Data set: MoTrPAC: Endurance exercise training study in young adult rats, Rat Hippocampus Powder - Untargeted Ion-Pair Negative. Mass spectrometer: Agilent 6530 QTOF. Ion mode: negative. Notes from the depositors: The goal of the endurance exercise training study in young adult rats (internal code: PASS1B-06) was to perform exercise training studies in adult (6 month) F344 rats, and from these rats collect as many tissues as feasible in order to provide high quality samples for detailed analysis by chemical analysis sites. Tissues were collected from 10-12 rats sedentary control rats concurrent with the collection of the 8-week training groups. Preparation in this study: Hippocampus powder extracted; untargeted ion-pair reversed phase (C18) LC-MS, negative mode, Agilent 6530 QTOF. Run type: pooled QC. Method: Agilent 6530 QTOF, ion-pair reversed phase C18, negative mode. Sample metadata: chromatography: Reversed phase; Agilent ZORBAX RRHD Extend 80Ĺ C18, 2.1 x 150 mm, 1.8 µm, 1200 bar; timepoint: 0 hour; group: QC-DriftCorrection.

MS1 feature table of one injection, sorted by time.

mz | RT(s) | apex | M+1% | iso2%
1187.056 | 848 | 2.0e3 | 59 | -
1155.047 | 848 | 1.9e3 | - | -
1169.063 | 848 | 1.7e3 | - | -
1067.041 | 848 | 1.7e3 | - | -
1097.048 | 848 | 1.7e3 | - | -
1053.039 | 848 | 1.7e3 | - | -
1079.040 | 848 | 1.7e3 | - | -
1061.048 | 848 | 1.5e3 | - | -
1033.050 | 848 | 1.4e3 | 80 | -
1027.045 | 848 | 1.4e3 | - | -
1065.047 | 848 | 1.4e3 | - | -
1011.045 | 848 | 1.4e3 | 70 | 109
1049.044 | 848 | 1.3e3 | - | -
1076.065 | 848 | 1.3e3 | - | -
955.045 | 848 | 1.1e3 | 92 | -
926.058 | 848 | 1.1e3 | - | -
783.079 | 848 | 1.1e3 | - | -
942.061 | 848 | 1.0e3 | - | -
967.043 | 848 | 1.0e3 | - | -
1081.719 | 849 | 4.8e3 | - | -
741.809 | 849 | 4.3e3 | - | -
391.289 | 849 | 2.2e3 | - | -
1197.057 | 849 | 2.0e3 | - | -
1151.053 | 849 | 1.9e3 | 72 | 106
1177.063 | 849 | 1.9e3 | - | -
1185.061 | 849 | 1.8e3 | - | -
1089.040 | 849 | 1.8e3 | - | -
1063.043 | 849 | 1.8e3 | - | -
1055.047 | 849 | 1.7e3 | - | -
1121.055 | 849 | 1.6e3 | - | -
544.281 | 849 | 1.6e3 | - | -
1099.049 | 849 | 1.6e3 | - | -
1069.045 | 849 | 1.5e3 | 81 | -
1021.049 | 849 | 1.5e3 | 69 | 105
1019.034 | 849 | 1.5e3 | - | -
989.031 | 849 | 1.4e3 | - | -
1059.045 | 849 | 1.4e3 | - | -
992.060 | 849 | 1.4e3 | - | -
1020.070 | 849 | 1.4e3 | - | -
982.040 | 849 | 1.3e3 | - | -
1114.065 | 849 | 1.3e3 | - | -
1052.055 | 849 | 1.3e3 | - | -
1128.067 | 849 | 1.2e3 | - | -
965.033 | 849 | 1.2e3 | - | -
993.031 | 849 | 1.2e3 | - | -
471.264 | 850 | 4.8e3 | - | -
1173.054 | 850 | 2.3e3 | 57 | -
953.045 | 850 | 2.1e3 | - | -
1084.059 | 850 | 2.0e3 | - | -
1167.056 | 850 | 1.9e3 | - | -
1161.054 | 850 | 1.7e3 | - | -
1165.061 | 850 | 1.7e3 | - | -
1112.066 | 850 | 1.7e3 | - | -
1156.068 | 850 | 1.7e3 | - | -
1103.048 | 850 | 1.5e3 | - | -
1192.061 | 850 | 1.4e3 | - | -
991.040 | 850 | 1.4e3 | - | -
1138.052 | 850 | 1.4e3 | - | -
1033.037 | 850 | 1.4e3 | 83 | -
985.002 | 850 | 1.4e3 | - | -
1085.049 | 850 | 1.4e3 | - | -
1015.038 | 850 | 1.4e3 | - | -
302.234 | 850 | 1.4e3 | - | -
1007.037 | 850 | 1.3e3 | - | -
1172.070 | 850 | 1.3e3 | - | -
990.049 | 850 | 1.3e3 | - | -
1146.061 | 850 | 1.2e3 | - | -
1188.078 | 850 | 1.2e3 | - | -
973.025 | 850 | 1.2e3 | - | -
919.027 | 850 | 1.1e3 | - | -
998.037 | 850 | 1.0e3 | - | -
988.049 | 850 | 9.9e2 | - | -
498.297 | 850 | 9.7e2 | - | -
1143.048 | 851 | 2.1e3 | - | -
1129.057 | 851 | 1.8e3 | 87 | -
1133.054 | 851 | 1.8e3 | - | -
1195.065 | 851 | 1.8e3 | 82 | -
1140.062 | 851 | 1.8e3 | - | -
1093.050 | 851 | 1.7e3 | - | -
1029.035 | 851 | 1.7e3 | - | -
1115.052 | 851 | 1.7e3 | 98 | -
1041.040 | 851 | 1.7e3 | 77 | 79
1159.058 | 851 | 1.6e3 | - | -
1091.043 | 851 | 1.6e3 | - | -
1088.058 | 851 | 1.5e3 | - | -
1078.058 | 851 | 1.5e3 | - | -
1045.041 | 851 | 1.5e3 | - | -
1074.064 | 851 | 1.4e3 | - | -
573.312 | 851 | 1.4e3 | - | -
1057.050 | 851 | 1.4e3 | - | -
1118.059 | 851 | 1.4e3 | - | -
1030.055 | 851 | 1.3e3 | - | -
1005.050 | 851 | 1.3e3 | - | -
1062.044 | 851 | 1.3e3 | - | -
1016.058 | 851 | 1.3e3 | - | -
407.265 | 851 | 1.1e3 | - | -
968.053 | 851 | 1.1e3 | - | -
1064.068 | 851 | 1.0e3 | - | -
556.280 | 851 | 1.0e3 | - | -
1005.020 | 852 | 1.6e3 | 79 | -
1170.057 | 852 | 1.4e3 | - | -
969.003 | 852 | 1.2e3 | - | -
1038.032 | 853 | 2.1e3 | 85 | -
960.056 | 853 | 1.2e3 | - | -
741.788 | 854 | 3.9e3 | - | -
1117.016 | 854 | 2.0e3 | - | -
1139.018 | 854 | 2.0e3 | - | -
717.396 | 854 | 1.8e3 | - | -
868.040 | 854 | 1.8e3 | - | -
1129.016 | 854 | 1.8e3 | - | -
1130.034 | 854 | 1.7e3 | - | -
231.936 | 854 | 1.7e3 | - | -
1065.032 | 854 | 1.6e3 | 99 | -
1049.013 | 854 | 1.5e3 | - | -
1131.018 | 854 | 1.5e3 | - | -
1023.007 | 854 | 1.5e3 | - | -
997.016 | 854 | 1.4e3 | - | -
989.016 | 854 | 1.2e3 | - | -
471.251 | 855 | 4.8e3 | - | -
571.836 | 855 | 2.7e3 | - | -
824.350 | 855 | 2.3e3 | - | -
1196.032 | 855 | 2.2e3 | - | -
1171.007 | 855 | 2.0e3 | - | -
1187.018 | 855 | 1.9e3 | - | -
1169.019 | 855 | 1.8e3 | - | -
1075.006 | 855 | 1.7e3 | - | -
808.575 | 855 | 1.7e3 | - | -
1100.026 | 855 | 1.6e3 | 108 | -
1024.017 | 855 | 1.5e3 | - | -
141.013 | 855 | 1.4e3 | - | -
1137.008 | 855 | 1.4e3 | - | -
542.298 | 855 | 1.4e3 | - | -
1055.010 | 855 | 1.4e3 | - | -
740.377 | 855 | 1.3e3 | - | -
1001.009 | 855 | 1.2e3 | - | -
484.265 | 856 | 3.9e3 | 24 | -
472.248 | 856 | 2.4e3 | - | -
1185.010 | 856 | 2.0e3 | - | -
1034.016 | 856 | 1.9e3 | - | -
1073.020 | 856 | 1.8e3 | - | -
1088.024 | 856 | 1.7e3 | - | -
1094.027 | 856 | 1.7e3 | - | -
1037.001 | 856 | 1.7e3 | - | -
1081.011 | 856 | 1.7e3 | - | -
1096.018 | 856 | 1.6e3 | - | -
415.343 | 856 | 1.6e3 | - | -
1015.008 | 856 | 1.4e3 | - | -
982.004 | 856 | 1.4e3 | - | -
1043.006 | 856 | 1.3e3 | - | -
932.991 | 856 | 9.8e2 | - | -
917.010 | 856 | 9.7e2 | - | -
1168.062 | 857 | 1.8e3 | - | -
987.016 | 857 | 1.4e3 | - | -
999.034 | 857 | 1.4e3 | - | -
1122.996 | 858 | 2.2e3 | - | -
1041.030 | 858 | 2.0e3 | 92 | -
1152.043 | 858 | 1.7e3 | - | -
1105.015 | 858 | 1.7e3 | - | -
546.251 | 858 | 1.4e3 | - | -
954.025 | 858 | 1.3e3 | - | -
1016.031 | 858 | 1.2e3 | - | -
407.254 | 858 | 1.1e3 | - | -
951.005 | 858 | 9.8e2 | - | -
1159.014 | 859 | 1.9e3 | - | -
1124.023 | 859 | 1.7e3 | - | -
1136.018 | 859 | 1.6e3 | - | -
1141.057 | 860 | 2.1e3 | - | -
1154.054 | 860 | 1.8e3 | - | -
1110.039 | 860 | 1.7e3 | - | -
1119.043 | 860 | 1.7e3 | - | -
1177.029 | 860 | 1.7e3 | 85 | -
1193.049 | 860 | 1.7e3 | - | -
1182.064 | 860 | 1.7e3 | - | -
1060.045 | 860 | 1.5e3 | - | -
998.036 | 860 | 1.3e3 | - | -
1056.042 | 861 | 1.8e3 | - | -
1140.055 | 861 | 1.5e3 | - | -
973.034 | 861 | 1.0e3 | - | -
1118.019 | 862 | 1.7e3 | - | -
1192.063 | 862 | 1.7e3 | - | -
1080.020 | 862 | 1.6e3 | - | -
1020.024 | 862 | 1.5e3 | - | -
955.003 | 862 | 1.4e3 | - | -
570.312 | 862 | 1.2e3 | - | -
1181.009 | 863 | 1.8e3 | - | -
1172.020 | 863 | 1.8e3 | - | -
1188.022 | 863 | 1.7e3 | 96 | -
1169.011 | 863 | 1.7e3 | - | -
1012.005 | 863 | 1.5e3 | - | -
1071.003 | 863 | 1.4e3 | - | -
992.009 | 863 | 1.1e3 | - | -
964.007 | 863 | 1.1e3 | - | -
130.940 | 864 | 3.8e3 | - | -
379.146 | 864 | 2.8e3 | - | -
467.275 | 864 | 2.2e3 | - | -
1095.122 | 864 | 1.9e3 | - | -
1197.017 | 864 | 1.8e3 | - | -
976.006 | 864 | 1.8e3 | - | -
1095.011 | 864 | 1.7e3 | - | -
1090.017 | 864 | 1.6e3 | - | -
1040.020 | 864 | 1.6e3 | - | -
1082.020 | 864 | 1.6e3 | - | -
1187.003 | 864 | 1.6e3 | - | -
1078.012 | 864 | 1.5e3 | - | -
1050.007 | 864 | 1.5e3 | - | -
914.000 | 864 | 1.5e3 | - | -
1105.000 | 864 | 1.4e3 | 110 | -
1157.006 | 864 | 1.4e3 | - | -
970.012 | 864 | 1.4e3 | - | -
1112.014 | 864 | 1.4e3 | - | -
132.921 | 864 | 1.4e3 | - | -
545.268 | 864 | 1.3e3 | - | -
1005.003 | 864 | 1.3e3 | 98 | -
988.998 | 864 | 1.3e3 | - | -
1083.000 | 864 | 1.1e3 | - | -
902.005 | 864 | 1.1e3 | - | -
968.996 | 864 | 1.1e3 | - | -
937.996 | 864 | 1.1e3 | - | -
962.010 | 864 | 1.0e3 | - | -
929.012 | 864 | 1.0e3 | - | -
1025.007 | 864 | 9.9e2 | - | -
1106.039 | 865 | 1.8e3 | - | -
1180.042 | 865 | 1.8e3 | - | -
497.304 | 865 | 1.7e3 | - | -
985.000 | 865 | 1.7e3 | - | -
976.988 | 865 | 1.6e3 | - | -
1058.033 | 865 | 1.6e3 | - | -
1053.028 | 865 | 1.3e3 | - | -
914.018 | 865 | 1.0e3 | - | -
722.018 | 866 | 4.8e3 | - | -
552.071 | 866 | 4.5e3 | - | -
484.265 | 866 | 3.0e3 | - | -
1174.021 | 866 | 2.1e3 | - | -
1104.019 | 866 | 2.0e3 | - | -
1064.015 | 866 | 2.0e3 | - | -
1116.017 | 866 | 1.9e3 | - | -
1162.013 | 866 | 1.9e3 | 79 | -
1192.026 | 866 | 1.8e3 | - | -
1014.006 | 866 | 1.7e3 | - | -
1165.019 | 866 | 1.7e3 | 91 | -
1091.003 | 866 | 1.7e3 | - | -
1022.016 | 866 | 1.6e3 | - | -
542.303 | 866 | 1.5e3 | - | -
1060.997 | 866 | 1.5e3 | - | -
1143.002 | 866 | 1.4e3 | - | -
383.123 | 866 | 1.4e3 | - | -
1050.996 | 866 | 1.3e3 | - | -
556.271 | 866 | 1.3e3 | - | -
940.005 | 866 | 1.2e3 | - | -
1121.008 | 866 | 1.2e3 | - | -
967.006 | 866 | 1.2e3 | - | -
1019.002 | 866 | 1.2e3 | - | -
942.022 | 866 | 1.1e3 | - | -
401.886 | 866 | 1.1e3 | - | -
904.013 | 866 | 1.0e3 | - | -
999.016 | 866 | 9.9e2 | - | -
637.044 | 867 | 3.9e3 | - | -
857.985 | 867 | 3.4e3 | - | -
891.974 | 867 | 1.9e3 | - | -
1128.017 | 867 | 1.8e3 | - | -
1060.007 | 867 | 1.7e3 | - | -
1070.012 | 867 | 1.7e3 | - | -
1108.019 | 867 | 1.6e3 | - | -
1034.011 | 867 | 1.6e3 | - | -
1099.008 | 867 | 1.6e3 | - | -
1063.000 | 867 | 1.4e3 | - | -
1006.995 | 867 | 1.3e3 | - | -
1009.000 | 867 | 1.2e3 | - | -
1047.014 | 867 | 1.2e3 | - | -
595.295 | 867 | 1.2e3 | - | -
946.003 | 867 | 1.0e3 | - | -
112.983 | 867 | 1.0e3 | - | -
503.366 | 868 | 3.5e3 | - | -
496.301 | 868 | 2.6e3 | - | -
741.788 | 868 | 2.0e3 | - | -
1066.022 | 868 | 1.9e3 | 71 | -
1114.040 | 868 | 1.8e3 | - | -
1139.008 | 868 | 1.8e3 | 97 | -
1184.020 | 868 | 1.7e3 | - | -
1120.020 | 868 | 1.6e3 | - | -
1024.014 | 868 | 1.5e3 | - | -
231.940 | 868 | 1.5e3 | - | -
1156.020 | 868 | 1.5e3 | - | -
656.812 | 868 | 1.4e3 | - | -
1085.018 | 868 | 1.4e3 | - | -
1059.004 | 868 | 1.3e3 | - | -
1069.011 | 868 | 1.2e3 | - | -
1033.002 | 868 | 1.0e3 | - | -
911.742 | 869 | 2.1e3 | - | -
1086.035 | 869 | 1.6e3 | - | -
1134.039 | 869 | 1.5e3 | - | -
1190.033 | 869 | 1.4e3 | 113 | -
1111.009 | 869 | 1.4e3 | - | -
512.295 | 869 | 1.4e3 | - | -
1133.010 | 869 | 1.4e3 | - | -
1020.006 | 869 | 1.3e3 | 87 | -
996.997 | 869 | 1.2e3 | - | -
632.269 | 869 | 1.2e3 | - | -
1074.024 | 870 | 1.8e3 | 49 | -
1160.032 | 870 | 1.7e3 | - | -
1036.033 | 870 | 1.4e3 | - | -
1057.029 | 870 | 1.2e3 | - | -
998.012 | 870 | 1.1e3 | - | -
993.012 | 870 | 1.0e3 | - | -
1126.043 | 871 | 1.7e3 | - | -
1182.058 | 871 | 1.4e3 | - | -
1093.031 | 871 | 1.3e3 | - | -
1089.024 | 871 | 1.2e3 | - | -
573.314 | 872 | 3.4e3 | - | -
388.246 | 872 | 2.6e3 | - | -
586.327 | 872 | 1.9e3 | - | -
1162.051 | 872 | 1.9e3 | - | -
1092.045 | 872 | 1.8e3 | - | -
1194.044 | 872 | 1.7e3 | 85 | -
1109.668 | 872 | 1.7e3 | - | -
685.279 | 872 | 1.7e3 | - | -
1030.032 | 872 | 1.7e3 | - | -
1186.044 | 872 | 1.7e3 | - | -
1066.036 | 872 | 1.7e3 | - | -
1044.034 | 872 | 1.7e3 | - | -
1154.052 | 872 | 1.6e3 | - | -
1192.053 | 872 | 1.6e3 | - | -
1068.042 | 872 | 1.5e3 | - | -
632.282 | 872 | 1.5e3 | - | -
1190.061 | 872 | 1.4e3 | - | -
1082.045 | 872 | 1.4e3 | - | -
1132.045 | 872 | 1.4e3 | - | -
1042.042 | 872 | 1.4e3 | - | -
953.035 | 872 | 1.4e3 | - | -
1054.039 | 872 | 1.3e3 | 85 | -
1171.037 | 872 | 1.3e3 | - | -
994.026 | 872 | 1.3e3 | 60 | -
486.876 | 872 | 1.3e3 | - | -
1175.048 | 872 | 1.1e3 | - | -
562.360 | 872 | 1.1e3 | - | -
1197.719 | 873 | 3.3e3 | 65 | -
1068.616 | 873 | 2.3e3 | 60 | -
741.809 | 873 | 2.3e3 | - | -
489.365 | 873 | 2.2e3 | - | -
1153.692 | 873 | 2.1e3 | - | -
1148.041 | 873 | 2.0e3 | 62 | -
1081.718 | 873 | 1.8e3 | - | -
1168.047 | 873 | 1.8e3 | 55 | -
982.022 | 873 | 1.8e3 | - | -
1166.040 | 873 | 1.7e3 | - | -
1128.042 | 873 | 1.7e3 | 68 | 92
467.286 | 873 | 1.7e3 | - | -
1108.047 | 873 | 1.6e3 | - | -
1188.055 | 873 | 1.5e3 | - | -
1198.050 | 873 | 1.5e3 | - | -
988.028 | 873 | 1.4e3 | 81 | -
1048.040 | 873 | 1.4e3 | - | -
1072.033 | 873 | 1.4e3 | - | -
1117.029 | 873 | 1.4e3 | 107 | -
1157.042 | 873 | 1.4e3 | - | -
1026.034 | 873 | 1.4e3 | 71 | -
1006.028 | 873 | 1.3e3 | 80 | 100
554.006 | 873 | 1.3e3 | - | -
1137.039 | 873 | 1.2e3 | - | -
964.021 | 873 | 1.1e3 | - | -
1107.039 | 873 | 1.0e3 | - | -
963.019 | 873 | 1.0e3 | - | -
1155.697 | 873 | 9.8e2 | - | -
1112.642 | 874 | 3.8e3 | 57 | 29
309.174 | 874 | 3.4e3 | - | -
540.289 | 874 | 1.9e3 | - | -
1090.034 | 874 | 1.9e3 | - | -
1110.040 | 874 | 1.8e3 | - | -
1184.046 | 874 | 1.5e3 | - | -
996.740 | 874 | 1.5e3 | - | -
1138.043 | 874 | 1.5e3 | 91 | -
1084.040 | 874 | 1.5e3 | - | -
1000.018 | 874 | 1.5e3 | - | -
1064.039 | 874 | 1.4e3 | - | -
888.036 | 874 | 1.4e3 | - | -
1032.034 | 874 | 1.4e3 | - | -
1024.030 | 874 | 1.4e3 | - | -
401.898 | 874 | 1.3e3 | - | -
1024.590 | 874 | 1.3e3 | 80 | -
475.326 | 874 | 1.3e3 | - | -
1065.641 | 874 | 1.2e3 | 93 | -
1177.050 | 874 | 1.2e3 | - | -
952.027 | 874 | 1.1e3 | - | -
1101.030 | 874 | 1.0e3 | - | -
970.023 | 874 | 9.8e2 | - | -
130.944 | 875 | 3.0e3 | - | -
656.830 | 875 | 1.9e3 | - | -
1038.025 | 875 | 1.8e3 | - | -
1196.038 | 875 | 1.7e3 | - | -
571.290 | 875 | 1.5e3 | - | -
112.986 | 875 | 1.4e3 | - | -
1096.036 | 875 | 1.4e3 | - | -
1165.050 | 875 | 1.2e3 | - | -
1121.036 | 875 | 1.1e3 | - | -
956.014 | 875 | 1.1e3 | - | -
1105.040 | 875 | 1.1e3 | - | -
587.330 | 875 | 1.0e3 | - | -
950.022 | 875 | 1.0e3 | - | -
1018.033 | 875 | 9.9e2 | - | -
279.164 | 876 | 3.9e3 | - | -
